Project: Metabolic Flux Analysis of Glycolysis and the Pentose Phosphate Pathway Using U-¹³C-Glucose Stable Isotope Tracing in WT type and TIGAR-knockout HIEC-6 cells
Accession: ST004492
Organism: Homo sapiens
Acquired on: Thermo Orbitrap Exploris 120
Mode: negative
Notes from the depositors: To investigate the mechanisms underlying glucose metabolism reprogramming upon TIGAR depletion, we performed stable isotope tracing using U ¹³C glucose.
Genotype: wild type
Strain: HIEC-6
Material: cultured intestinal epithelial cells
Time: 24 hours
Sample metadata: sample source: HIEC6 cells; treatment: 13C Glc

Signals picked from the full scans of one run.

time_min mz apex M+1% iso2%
6.29 197.8950 7.6e5 - -
6.29 592.9958 6.9e5 23 -
6.29 431.0389 4.9e5 9 -
6.29 283.4577 4.8e5 - -
6.29 482.9953 4.5e5 26 26
6.29 265.9837 4.2e5 - -
6.29 218.9422 3.7e5 - -
6.29 392.9032 2.8e5 - -
6.29 111.0088 2.8e5 - -
6.29 427.8514 2.8e5 - -
6.29 429.0938 2.4e5 - -
6.29 198.8932 1.9e5 - -
6.29 481.0003 1.1e6 - -
6.29 176.8953 8.0e5 - -
6.29 447.0626 4.5e5 - -
6.29 525.0059 3.1e5 22 29
6.29 194.9009 3.1e5 - -
6.29 481.9978 1.2e6 21 23
6.29 589.9047 3.3e5 - -
6.29 193.0264 3.0e5 20 23
6.29 486.9589 2.2e5 - -
6.29 397.9201 2.2e5 - -
6.29 583.8902 1.9e5 - -
6.30 437.9916 6.7e5 19 26
6.30 346.9823 2.8e5 - -
6.31 338.0664 1.9e6 11 26
6.31 229.0466 3.3e5 18 -
6.31 386.0333 6.2e5 17 10
6.31 388.0400 1.9e5 - -
6.32 137.8918 3.9e5 - -
6.33 114.9341 5.8e5 - -
6.33 96.9697 9.0e5 - -
6.33 176.8953 8.5e5 - -
6.33 132.9002 5.3e5 - -
6.34 141.0169 8.6e5 - -
6.34 191.9838 4.6e5 - -
6.35 137.8918 4.2e5 - -
6.35 118.9269 3.6e5 - -
6.35 158.9391 9.2e5 - -
6.36 132.9002 5.5e5 - -
6.37 168.9893 3.6e5 - -
6.38 158.9391 1.0e6 - -
6.38 192.9114 1.0e6 - -
6.38 388.9929 2.9e5 - -
6.38 133.0143 2.4e5 - -
6.38 271.0572 2.1e5 - -
6.38 114.9341 6.2e5 - -
6.38 99.9257 4.1e5 - -
6.38 316.8901 3.9e5 31 11
6.38 317.7792 2.6e5 - -
6.38 359.0780 2.3e5 - -
6.38 376.0431 7.8e5 13 29
6.38 409.9809 6.6e5 - -
6.38 358.0747 5.0e5 - -
6.38 411.9761 2.6e5 - -
6.39 410.9783 3.2e5 - -
6.39 398.0251 2.5e5 17 29
6.39 431.9629 2.0e5 - -
6.40 78.9590 7.7e5 - -
6.40 158.9391 9.2e5 - -
6.40 176.8953 8.9e5 - -
6.41 141.0169 9.0e5 - -
6.42 117.9287 1.5e6 - -
6.42 192.9114 1.0e6 - -
6.42 114.9341 7.6e5 - -
6.42 201.0255 3.9e5 - -
6.42 177.9031 2.8e5 - -
6.42 158.9391 8.0e5 - -
6.42 191.9838 5.1e5 - -
6.44 747.0852 2.5e5 - -
6.44 78.9590 6.6e5 - -
6.44 132.9002 5.4e5 - -
6.45 118.9269 4.0e5 - -
6.45 117.9287 1.5e6 - -
6.45 177.9031 3.1e5 - -
6.46 192.9114 1.1e6 - -
6.46 134.0472 2.5e5 - -
6.47 135.8948 1.2e6 - -
6.47 137.8918 4.1e5 - -
6.47 99.9257 3.3e5 - -
6.47 158.9391 8.1e5 - -
6.48 141.0169 1.1e6 - -
6.48 114.9341 7.5e5 - -
6.49 99.9257 3.8e5 - -
6.50 117.9287 1.6e6 - -
6.50 141.0169 1.2e6 - -
6.50 135.8948 1.1e6 - -
6.50 132.9002 5.5e5 - -
6.50 118.9269 4.1e5 - -
6.51 176.8953 8.6e5 - -
6.51 191.9839 5.1e5 - -
6.51 137.8918 3.8e5 - -
6.51 238.9688 1.9e5 - -
6.52 236.9713 1.1e6 - -
6.53 190.9860 2.3e5 - -
6.54 99.9257 3.5e5 - -
6.55 177.9031 3.6e5 - -
6.57 199.8510 5.7e5 - -
6.57 118.9269 3.7e5 - -
6.57 191.0197 3.6e5 - -
